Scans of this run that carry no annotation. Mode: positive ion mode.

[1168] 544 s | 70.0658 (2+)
strong (>30%): 70.0658
weak (<5%): 68.0502

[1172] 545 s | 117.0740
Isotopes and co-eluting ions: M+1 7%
strong (>30%): 71.0691
medium (5-30%): 70.0658 117.0744

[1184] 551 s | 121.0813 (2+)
strong (>30%): 74.0728
medium (5-30%): 74.0790 121.0809 75.0764

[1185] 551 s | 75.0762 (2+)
strong (>30%): 75.0762
weak (<5%): 73.0606

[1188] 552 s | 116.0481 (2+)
strong (>30%): 70.0658

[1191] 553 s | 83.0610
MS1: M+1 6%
strong (>30%): 83.0610 66.1972

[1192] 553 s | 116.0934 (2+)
strong (>30%): 70.0658

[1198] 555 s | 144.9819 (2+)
strong (>30%): 121.9665 62.9298
medium (5-30%): 98.0781 144.9817
weak (<5%): 69.8415 127.0762 114.4421 101.9900 116.4301 75.4332 83.6328

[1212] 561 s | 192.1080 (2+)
strong (>30%): 145.0996 174.0848 98.0782
medium (5-30%): 130.0677 127.0762 101.0698 156.0743 192.1085
weak (<5%): 114.0729 57.0527 70.0560 111.0652 83.0591

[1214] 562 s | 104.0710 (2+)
strong (>30%): 58.0659
medium (5-30%): 86.0605 104.0710 57.0343 60.0813 115.4114 54.9515 70.8506

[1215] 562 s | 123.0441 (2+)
strong (>30%): 95.0497 123.0446
medium (5-30%): 53.0393 75.0764 77.0395 105.0453 76.0822
weak (<5%): 115.4070 51.4051 67.5950

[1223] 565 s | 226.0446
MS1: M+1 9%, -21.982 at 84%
strong (>30%): 226.0452
medium (5-30%): 215.0713
weak (<5%): 157.0761 148.8589 180.2181 55.9259

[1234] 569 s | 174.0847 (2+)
strong (>30%): 130.0677 101.0698 127.0762
medium (5-30%): 156.0743 98.0784 174.0841 57.0527
weak (<5%): 111.0651 83.0592 116.0886 70.0562 71.0691 70.0657 111.0814 72.0714 62.6569 146.2948 129.0924 53.5210 69.0481 66.0772 157.7762 146.2814 62.6531 69.7877 55.8362

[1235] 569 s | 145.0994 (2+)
strong (>30%): 98.0782 145.0995 127.0762
medium (5-30%): 121.9665 62.9299 114.0734
weak (<5%): 70.0564 64.1661 53.6667 127.9975

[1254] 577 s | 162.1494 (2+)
strong (>30%): 60.0815 103.0394 85.0291 102.0918
medium (5-30%): 57.0343 58.0660 59.0736

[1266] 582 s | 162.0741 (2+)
strong (>30%): 60.0815 103.0394 85.0290 102.0918
medium (5-30%): 57.0342 58.0659 59.0737

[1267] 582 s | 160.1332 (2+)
strong (>30%): 160.1331
medium (5-30%): 60.0815 101.0602 55.0550 83.0497 59.0499
weak (<5%): 58.0659

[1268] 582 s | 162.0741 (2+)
strong (>30%): 60.0815 103.0394 85.0290 102.0918
medium (5-30%): 57.0343 58.0658 59.0737

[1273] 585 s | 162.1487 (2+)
strong (>30%): 60.0815 103.0394 85.0290 102.0918
medium (5-30%): 57.0343 58.0659 59.0738

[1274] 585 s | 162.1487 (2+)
strong (>30%): 60.0815 103.0394 85.0290 102.0918
medium (5-30%): 57.0343 58.0658 59.0738

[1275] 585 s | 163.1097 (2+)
strong (>30%): 60.0815 104.0427 61.0849 103.0394 86.0323 103.0951 85.0290
medium (5-30%): 102.0918 57.0342 58.0376 58.0659 59.0736 59.0690

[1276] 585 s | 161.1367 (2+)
strong (>30%): 161.1368
medium (5-30%): 60.0816 102.0636 55.0550 101.0602 56.0583 61.0849
weak (<5%): 59.0497 84.0531 83.0498 60.0532 144.0657 84.0449 78.2693 164.0321 133.8478 66.7955 134.6702 126.9732

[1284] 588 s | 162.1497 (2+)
strong (>30%): 60.0815 103.0394 85.0290 102.0918
medium (5-30%): 57.0342 58.0659 59.0736

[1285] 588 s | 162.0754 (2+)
strong (>30%): 60.0815 103.0394 85.0290 102.0918
medium (5-30%): 57.0343 59.0737 58.0659

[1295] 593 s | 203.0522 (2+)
strong (>30%): 203.0525 70.0658
medium (5-30%): 217.6893
weak (<5%): 62.9824 217.6644 72.4118 93.5552 195.3156

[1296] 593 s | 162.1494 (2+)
strong (>30%): 60.0815 103.0394 85.0290 102.0919
medium (5-30%): 57.0343 58.0658 59.0736

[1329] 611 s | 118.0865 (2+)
strong (>30%): 87.0447 100.0762
medium (5-30%): 69.0343 118.0865 72.0814
weak (<5%): 71.0497 139.7705 82.0656 126.4883 116.2498 101.0172 78.1181 65.2488 71.4057

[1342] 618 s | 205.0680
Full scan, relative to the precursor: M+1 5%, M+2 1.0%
strong (>30%): 205.0683
weak (<5%): 115.4071 105.1910 100.5345 56.5499 68.9883

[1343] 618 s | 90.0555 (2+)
strong (>30%): 72.0815 90.0555
medium (5-30%): 100.5311 67.9489 52.6752 99.7218 60.9793 73.9394 60.8465

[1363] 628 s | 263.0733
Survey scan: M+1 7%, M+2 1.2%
strong (>30%): 263.0737
weak (<5%): 217.1676 157.0804 111.8848 126.0662 102.8678

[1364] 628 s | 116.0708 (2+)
strong (>30%): 70.0659
medium (5-30%): 116.0706 109.9575 93.5865 61.2136 70.1613 53.5502 56.5507 56.8229 71.4292

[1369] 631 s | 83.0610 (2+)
strong (>30%): 83.0608 88.3600 54.3198 103.6823

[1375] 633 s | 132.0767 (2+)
strong (>30%): 90.0556 132.0767
medium (5-30%): 86.0606 68.0502
weak (<5%): 87.0555 133.8459 86.0971 66.2394 61.2631 78.2652 52.2495 56.1010 56.5462

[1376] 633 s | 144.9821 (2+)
strong (>30%): 121.9664 62.9298
medium (5-30%): 144.9824
weak (<5%): 103.9560 117.0920 56.5493 133.8438 88.3570 59.7312 75.3761 54.9296 53.7862 90.6388 118.3002 78.5040

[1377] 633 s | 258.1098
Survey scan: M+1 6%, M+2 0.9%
strong (>30%): 104.1075 258.1103
medium (5-30%): 86.0971 125.0001 60.0815 98.9848 71.0736 214.2516 184.0737
weak (<5%): 223.0814 183.0763 58.0659 187.0599

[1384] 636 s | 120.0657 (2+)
strong (>30%): 74.0607 56.0503
medium (5-30%): 102.0554 120.0659 57.0342
weak (<5%): 84.0451 56.5500 66.9288 62.6598

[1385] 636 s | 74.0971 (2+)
strong (>30%): 74.0971
medium (5-30%): 56.0503
weak (<5%): 57.0343 57.5992

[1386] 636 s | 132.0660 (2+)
strong (>30%): 90.0555
medium (5-30%): 86.0607 68.0502
weak (<5%): 87.0559 114.0666 115.0506

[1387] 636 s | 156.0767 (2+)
strong (>30%): 110.0717
medium (5-30%): 156.0768 83.0611 93.0456 95.0609
weak (<5%): 82.0528 56.0501 68.0500 100.5331 67.7248 66.7954 133.8446 78.1809 51.2756 78.3328 64.0216 66.2337

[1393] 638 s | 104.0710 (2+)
strong (>30%): 86.0606 58.0660 104.0712 60.0818 57.0343
medium (5-30%): 88.3197 58.2657 79.2583

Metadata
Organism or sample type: Mus musculus
MS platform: Thermo Q Exactive HF hybrid Orbitrap
Study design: Neonatal mice were made hyperglycemic with streptozotocin to model phase I retinopathy of prematurity, and retinas at postnatal day 10 were compared with vehicle-injected controls. The study asks how hyperglycemia changes retinal amino acid and metabolite profiles.
Sample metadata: extract: 80% methanol; treatment: vehicle (PBS); material: Retina; time: postnatal day 10; method: HILIC; SeQuant ZIC-pHILIC (150 x 2.1mm, 5um); strain: C57BL/6J; health: normal control
Study: Postnatal hyperglycemia alters amino acid profile in retinas
